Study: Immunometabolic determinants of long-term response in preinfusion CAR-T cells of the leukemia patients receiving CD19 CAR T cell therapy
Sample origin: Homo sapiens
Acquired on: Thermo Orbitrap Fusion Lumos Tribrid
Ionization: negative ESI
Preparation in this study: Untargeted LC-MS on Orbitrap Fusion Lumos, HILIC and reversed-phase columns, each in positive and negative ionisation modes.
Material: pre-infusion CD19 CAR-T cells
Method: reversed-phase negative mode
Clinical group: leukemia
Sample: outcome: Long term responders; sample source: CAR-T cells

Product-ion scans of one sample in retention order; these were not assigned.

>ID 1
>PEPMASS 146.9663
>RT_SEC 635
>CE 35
61.9880 <1000>
68.9954 <60>
84.9384 <66>
85.9290 <24>
99.9253 <26>
100.9333 <224>
101.9238 <62>
101.9335 <29>
102.9317 <633>
102.9375 <139>
118.9268 <20>

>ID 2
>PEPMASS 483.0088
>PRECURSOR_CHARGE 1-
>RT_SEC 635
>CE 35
252.9889 <268>
268.9832 <185>
272.9952 <253>
279.0038 <218>
290.9856 <930>
299.0115 <272>
310.9925 <184>
314.9864 <217>
318.9808 <1000>
330.9989 <199>
338.9868 <959>
342.9798 <209>
358.9930 <960>
362.9858 <206>
379.0005 <393>
402.9798 <646>
422.9854 <285>
483.0066 <410>

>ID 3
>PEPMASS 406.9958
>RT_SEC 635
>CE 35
92.9954 <277>
154.9917 <218>
170.9867 <259>
178.9928 <371>
204.9881 <230>
216.9886 <531>
236.9951 <246>
238.9935 <252>
254.9862 <362>
258.9984 <239>
262.9923 <251>
282.9800 <436>
316.9825 <283>
318.9809 <278>
326.9857 <574>
346.9923 <681>
366.9789 <1000>
386.9856 <387>

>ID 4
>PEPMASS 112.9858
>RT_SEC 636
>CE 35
68.9953 <1000>
112.9851 <35>

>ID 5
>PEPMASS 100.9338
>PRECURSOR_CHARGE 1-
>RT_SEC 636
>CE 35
83.9305 <427>
100.9332 <1000>

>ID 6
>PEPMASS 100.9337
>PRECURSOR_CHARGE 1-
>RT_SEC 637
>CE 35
57.0343 <47>
83.9306 <91>
84.9306 <1000>

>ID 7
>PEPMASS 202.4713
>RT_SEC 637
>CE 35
61.9881 <47>
89.0051 <43>
92.9954 <57>
99.9254 <212>
100.9258 <52>
100.9333 <159>
116.9282 <1000>
116.9954 <496>
117.9283 <122>
127.0755 <45>
154.9922 <207>
182.9871 <316>

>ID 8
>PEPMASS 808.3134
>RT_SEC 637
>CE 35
94.8809 <457>
94.9542 <470>
110.1176 <513>
113.9111 <708>
115.0870 <566>
129.0367 <590>
175.0397 <781>
220.8200 <854>
294.8101 <874>
299.3154 <809>
413.3987 <997>
505.9473 <838>
508.8235 <870>
517.6116 <928>
597.7137 <907>
682.5931 <1000>

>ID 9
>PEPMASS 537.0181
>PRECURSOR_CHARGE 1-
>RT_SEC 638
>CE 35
181.9225 <102>
266.9852 <78>
272.9966 <69>
302.9857 <123>
322.9918 <136>
352.9825 <1000>
372.9884 <717>
373.0126 <91>
392.9948 <533>
413.0027 <129>
416.9762 <75>
433.0064 <89>
436.9802 <84>
456.9913 <86>
476.9949 <89>
517.0065 <92>
519.3324 <89>
537.0209 <139>

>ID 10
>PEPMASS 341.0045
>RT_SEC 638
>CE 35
166.9921 <82>
204.9894 <117>
210.1209 <68>
214.9927 <112>
216.9886 <1000>
232.9840 <112>
236.9953 <701>
252.9891 <257>
254.9857 <333>
257.0017 <171>
260.9786 <85>
272.9948 <115>
280.9840 <228>
281.0027 <141>
300.9904 <225>
320.9772 <285>
320.9969 <189>
341.0039 <261>

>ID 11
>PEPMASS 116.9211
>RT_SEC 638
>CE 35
99.9255 <1000>
100.9256 <66>

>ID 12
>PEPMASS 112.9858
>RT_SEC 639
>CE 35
68.9954 <1000>
112.9852 <35>

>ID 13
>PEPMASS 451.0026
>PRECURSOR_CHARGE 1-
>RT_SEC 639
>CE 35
204.9890 <209>
240.9888 <530>
246.9986 <207>
260.9958 <217>
264.9890 <231>
267.0045 <283>
278.9855 <821>
287.0110 <295>
302.9856 <209>
306.9807 <1000>
326.9869 <512>
330.9803 <212>
340.9830 <221>
346.9932 <325>
350.9863 <413>
390.9794 <809>
410.9864 <267>
451.0020 <390>

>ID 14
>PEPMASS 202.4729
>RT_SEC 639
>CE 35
54.0662 <39>
59.0289 <47>
59.0852 <42>
66.9985 <47>
99.9255 <231>
100.9333 <156>
115.0768 <47>
116.9281 <1000>
116.9953 <569>
117.9284 <167>
119.0109 <68>
144.1227 <40>
154.9921 <149>
166.0934 <48>
182.9873 <319>
195.1237 <45>

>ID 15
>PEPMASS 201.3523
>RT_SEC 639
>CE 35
94.9937 <43>
99.9254 <506>
100.9258 <30>
104.9953 <40>
116.9282 <1000>
116.9953 <48>
132.9905 <83>
137.9371 <34>
160.9848 <75>
179.9536 <30>
180.9911 <96>
181.0076 <53>

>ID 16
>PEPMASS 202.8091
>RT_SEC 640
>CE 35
61.9325 <67>
92.9957 <84>
99.0050 <119>
100.9332 <300>
116.9953 <1000>
117.9283 <314>
119.0110 <77>
141.0828 <71>
154.9922 <401>
182.9868 <368>

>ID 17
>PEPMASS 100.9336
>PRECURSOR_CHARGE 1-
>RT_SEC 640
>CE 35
83.9305 <427>
100.9332 <1000>

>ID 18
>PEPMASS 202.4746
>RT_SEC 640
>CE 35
70.1026 <38>
92.9955 <52>
98.0632 <39>
99.9254 <205>
100.9258 <67>
100.9333 <138>
116.9281 <1000>
116.9954 <486>
117.9282 <77>
119.0111 <63>
154.9922 <142>
182.9873 <263>

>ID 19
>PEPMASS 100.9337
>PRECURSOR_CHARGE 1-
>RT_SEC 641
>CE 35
57.0342 <57>
83.9303 <58>
84.9305 <1000>
88.9869 <50>

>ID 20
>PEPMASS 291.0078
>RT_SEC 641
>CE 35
68.0618 <73>
116.9953 <497>
154.9922 <88>
166.9919 <622>
167.1564 <74>
178.9921 <99>
186.9984 <1000>
202.9921 <203>
204.9884 <196>
207.0045 <374>
222.9987 <94>
230.9875 <135>
240.9895 <90>
242.9871 <97>
250.9934 <201>
270.9809 <330>
270.9988 <134>
291.0057 <157>

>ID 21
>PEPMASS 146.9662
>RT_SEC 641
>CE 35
61.9880 <1000>
68.9954 <67>
78.9985 <22>
84.9383 <75>
99.9255 <23>
100.9333 <183>
101.9238 <63>
101.9334 <28>
102.9316 <573>
102.9376 <142>
118.9264 <26>

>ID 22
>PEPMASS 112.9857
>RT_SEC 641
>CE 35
68.9954 <1000>
112.9852 <31>

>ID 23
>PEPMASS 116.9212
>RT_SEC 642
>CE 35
99.9254 <1000>
100.9255 <69>

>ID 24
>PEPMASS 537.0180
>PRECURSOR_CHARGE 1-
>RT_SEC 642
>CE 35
204.9887 <71>
302.9849 <73>
315.8034 <65>
318.9807 <83>
322.9915 <92>
342.9996 <74>
352.9823 <874>
366.9787 <102>
372.9885 <1000>
390.9749 <81>
392.9945 <409>
413.0005 <406>
433.0081 <199>
436.9836 <123>
456.9903 <122>
496.9995 <66>
517.0089 <113>
537.0165 <198>

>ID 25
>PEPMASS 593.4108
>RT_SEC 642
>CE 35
95.0483 <330>
112.9853 <330>
128.9965 <419>
282.9992 <392>
302.0768 <324>
303.1804 <456>
314.9851 <351>
321.1921 <544>
332.9952 <365>
342.9795 <575>
348.9902 <843>
349.7014 <331>
368.9953 <850>
377.3890 <325>
380.9759 <632>
388.9810 <400>
448.9847 <327>
547.4041 <1000>

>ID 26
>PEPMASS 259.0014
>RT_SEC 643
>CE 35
68.9955 <122>
80.9397 <80>
116.9285 <81>
140.9955 <104>
154.9923 <1000>
160.0398 <73>
168.9902 <90>
174.9983 <729>
175.8475 <81>
190.9923 <209>
192.9889 <298>
195.0050 <102>
198.9821 <91>
218.9880 <135>
230.9859 <171>
238.9934 <241>
253.7939 <84>
259.0002 <250>

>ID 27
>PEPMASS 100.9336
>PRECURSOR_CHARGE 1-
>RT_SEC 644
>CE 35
83.9304 <423>
100.9332 <1000>

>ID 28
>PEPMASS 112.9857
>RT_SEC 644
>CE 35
68.9953 <1000>
112.9851 <34>

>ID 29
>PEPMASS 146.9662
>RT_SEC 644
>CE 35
61.9880 <1000>
68.9954 <65>
84.9383 <64>
99.9253 <22>
100.9332 <181>
101.9237 <71>
102.9316 <532>
102.9375 <106>
118.9264 <20>

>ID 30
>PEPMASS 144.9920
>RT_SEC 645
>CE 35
83.9305 <32>
99.9254 <116>
100.9332 <1000>
116.9280 <36>

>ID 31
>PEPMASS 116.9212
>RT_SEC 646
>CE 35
99.9255 <1000>
100.9256 <62>

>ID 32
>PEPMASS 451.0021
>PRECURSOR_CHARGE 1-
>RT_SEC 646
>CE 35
240.9890 <390>
267.0044 <368>
278.9854 <405>
281.0009 <233>
287.0100 <381>
306.9804 <1000>
307.0167 <211>
316.9826 <192>
326.9872 <567>
340.9826 <241>
346.9926 <635>
350.9860 <259>
366.9989 <235>
370.9923 <233>
390.9796 <904>
410.9860 <623>
430.9922 <379>
451.0043 <203>

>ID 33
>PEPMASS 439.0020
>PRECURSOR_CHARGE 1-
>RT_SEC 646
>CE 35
146.9871 <189>
228.9890 <277>
248.9949 <176>
266.9855 <470>
290.9846 <221>
294.9802 <473>
294.9985 <192>
309.9839 <239>
314.9862 <360>
328.9828 <173>
330.9802 <271>
334.9924 <296>
338.9852 <412>
350.9854 <187>
354.9787 <361>
358.9917 <386>
378.9791 <1000>
398.9852 <444>

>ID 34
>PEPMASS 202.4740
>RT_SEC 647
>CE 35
58.9458 <40>
87.9339 <41>
99.9254 <137>
100.9257 <44>
100.9332 <183>
101.9804 <49>
116.9281 <1000>
116.9953 <402>
117.9282 <103>
119.0110 <52>
154.9924 <119>
180.1678 <39>
182.9868 <207>

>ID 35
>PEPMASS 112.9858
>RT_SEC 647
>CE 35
68.9954 <1000>
112.9852 <33>

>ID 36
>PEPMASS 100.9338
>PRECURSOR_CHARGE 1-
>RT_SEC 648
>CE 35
83.9305 <352>
100.9332 <1000>

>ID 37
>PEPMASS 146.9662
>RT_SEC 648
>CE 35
61.9880 <1000>
68.9954 <54>
84.9384 <69>
85.9289 <24>
99.9254 <23>
100.9333 <155>
101.9238 <53>
101.9335 <28>
102.9316 <506>
102.9376 <113>

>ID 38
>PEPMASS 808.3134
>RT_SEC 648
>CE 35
106.0787 <471>
107.8661 <499>
109.0051 <555>
157.0696 <678>
185.2066 <579>
222.0243 <785>
236.2084 <724>
278.9661 <812>
284.7176 <702>
626.2596 <761>
766.7075 <1000>

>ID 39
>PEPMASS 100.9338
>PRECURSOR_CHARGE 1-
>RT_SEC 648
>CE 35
58.0295 <59>
61.8846 <47>
83.9305 <88>
84.0646 <54>
84.9307 <1000>
90.0310 <48>

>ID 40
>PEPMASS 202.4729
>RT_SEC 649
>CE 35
63.9901 <37>
99.9255 <199>
100.9256 <61>
100.9332 <193>
116.9281 <1000>
116.9953 <379>
117.9284 <84>
154.9922 <185>
177.1674 <43>
182.9871 <174>

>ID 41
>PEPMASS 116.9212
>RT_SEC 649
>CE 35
99.9254 <1000>
100.9256 <55>

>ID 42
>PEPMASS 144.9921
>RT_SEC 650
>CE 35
83.9306 <34>
99.9256 <108>
100.9333 <1000>
116.9282 <36>

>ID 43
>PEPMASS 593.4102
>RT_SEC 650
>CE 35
87.0544 <159>
89.8635 <158>
97.9133 <157>
140.9498 <160>
200.0572 <184>
301.8766 <197>
312.3431 <169>
321.1913 <293>
344.2889 <171>
348.9918 <231>
380.9770 <198>
389.0049 <220>
429.0166 <269>
514.6943 <198>
532.1521 <174>
547.4016 <1000>

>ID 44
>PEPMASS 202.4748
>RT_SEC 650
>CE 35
61.9880 <46>
72.8998 <37>
97.0963 <40>
99.9254 <212>
100.9254 <67>
100.9330 <196>
112.0003 <42>
112.0155 <45>
116.9280 <1000>
116.9952 <406>
117.9281 <196>
154.9923 <107>
182.9869 <313>

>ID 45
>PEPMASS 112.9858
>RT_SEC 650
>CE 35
68.9954 <1000>
112.9851 <33>

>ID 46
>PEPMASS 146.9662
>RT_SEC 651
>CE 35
61.9880 <1000>
68.9954 <53>
84.9383 <62>
100.9333 <158>
101.9238 <61>
101.9335 <28>
102.9316 <506>
102.9375 <102>

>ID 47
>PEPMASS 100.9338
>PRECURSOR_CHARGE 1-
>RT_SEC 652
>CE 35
83.9306 <393>
100.9333 <1000>

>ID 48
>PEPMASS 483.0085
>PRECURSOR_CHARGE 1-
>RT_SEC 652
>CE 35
187.7964 <157>
216.9893 <232>
223.8248 <167>
252.9887 <234>
266.9862 <253>
272.9955 <317>
290.9854 <687>
299.0115 <224>
310.9924 <335>
314.9860 <272>
318.9806 <1000>
338.9864 <693>
351.0076 <200>
358.9935 <593>
376.9843 <196>
379.0005 <373>
382.9925 <189>
402.9786 <579>

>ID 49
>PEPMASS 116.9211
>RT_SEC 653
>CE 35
99.9253 <1000>
100.9254 <66>

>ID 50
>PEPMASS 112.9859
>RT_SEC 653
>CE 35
68.9954 <1000>
112.9852 <30>

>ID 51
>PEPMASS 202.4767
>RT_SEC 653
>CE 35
57.0646 <30>
58.0618 <31>
69.9410 <33>
79.9688 <37>
92.9957 <38>
99.9255 <163>
100.9257 <38>
100.9333 <166>
116.9282 <1000>
116.9954 <352>
117.9284 <132>
154.9924 <114>
182.9870 <151>
183.9219 <39>

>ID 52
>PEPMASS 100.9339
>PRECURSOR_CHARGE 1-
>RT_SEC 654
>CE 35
59.4585 <50>
80.1186 <47>
84.9306 <1000>
98.0633 <64>

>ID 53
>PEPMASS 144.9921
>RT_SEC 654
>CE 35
83.9306 <33>
99.9255 <114>
100.9333 <1000>
116.9282 <37>

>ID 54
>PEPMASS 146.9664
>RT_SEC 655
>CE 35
61.9880 <1000>
68.9954 <32>
84.9384 <36>
100.9333 <87>
101.9238 <33>
102.9316 <262>
102.9376 <58>

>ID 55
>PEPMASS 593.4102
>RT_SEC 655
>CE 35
167.0754 <521>
231.2868 <471>
255.1023 <432>
272.7043 <476>
323.8373 <537>
325.7757 <445>
348.9903 <447>
389.0018 <566>
430.9959 <505>
447.9831 <466>
500.1394 <474>
547.4019 <1000>

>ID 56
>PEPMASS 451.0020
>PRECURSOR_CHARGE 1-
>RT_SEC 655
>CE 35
240.9892 <243>
246.9983 <276>
260.9953 <287>
267.0046 <377>
278.9852 <405>
287.0103 <283>
302.9853 <214>
306.9807 <960>
322.9941 <207>
326.9866 <459>
346.9939 <285>
350.9860 <269>
366.9784 <221>
370.9925 <195>
390.9793 <1000>
410.9870 <408>
430.9918 <382>
451.0017 <222>

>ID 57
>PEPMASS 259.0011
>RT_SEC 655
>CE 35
68.9954 <125>
92.9953 <131>
116.9282 <103>
116.9951 <75>
132.9898 <102>
154.9920 <1000>
174.9981 <590>
190.9922 <114>
192.9887 <281>
195.0049 <112>
205.9163 <82>
218.9872 <149>
230.9858 <141>
238.9933 <188>
240.9481 <76>
258.9999 <114>

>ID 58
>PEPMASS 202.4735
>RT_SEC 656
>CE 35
99.9254 <161>
100.9333 <184>
116.9280 <1000>
116.9952 <334>
117.9282 <175>
131.9315 <38>
132.9906 <40>
154.9919 <140>
178.9035 <45>
182.9870 <141>

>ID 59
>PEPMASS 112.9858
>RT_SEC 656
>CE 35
68.9954 <1000>
112.9851 <27>

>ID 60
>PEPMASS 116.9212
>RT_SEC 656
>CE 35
99.9255 <1000>
100.9256 <69>
